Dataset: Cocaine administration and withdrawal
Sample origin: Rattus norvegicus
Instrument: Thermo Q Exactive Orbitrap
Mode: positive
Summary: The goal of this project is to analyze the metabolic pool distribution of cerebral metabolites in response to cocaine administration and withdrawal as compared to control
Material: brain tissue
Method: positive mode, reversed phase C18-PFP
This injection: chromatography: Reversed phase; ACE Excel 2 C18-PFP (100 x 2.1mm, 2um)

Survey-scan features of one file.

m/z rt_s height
903.2 273 4.2e4
570.8 273 4.0e4
772.7 273 3.4e4
897.5 274 9.5e4
590.8 274 5.3e4
586.4 274 5.1e4
582.3 274 4.6e4
580.4 274 4.4e4
585.5 274 4.0e4
890.2 274 1.3e5
822.0 274 8.2e4
834.7 274 7.2e4
833.0 274 6.3e4
910.8 274 6.3e4
602.1 274 6.0e4
833.9 274 5.8e4
842.6 274 5.5e4
900.7 274 5.1e4
896.6 274 4.5e4
835.2 274 4.4e4
909.8 274 4.4e4
588.9 274 3.8e4
935.2 274 3.8e4
916.1 274 3.8e4
829.4 274 3.6e4
606.1 274 1.3e5
827.4 274 8.8e4
607.2 274 8.0e4
488.5 274 6.6e4
408.4 274 4.4e4
907.7 274 4.3e4
904.5 274 3.2e4
497.2 275 8.5e4
95.6 275 7.9e4
608.2 275 5.1e4
489.4 275 4.4e4
211.2 275 4.3e4
493.9 275 4.3e4
816.7 275 3.3e4
498.4 275 5.1e4
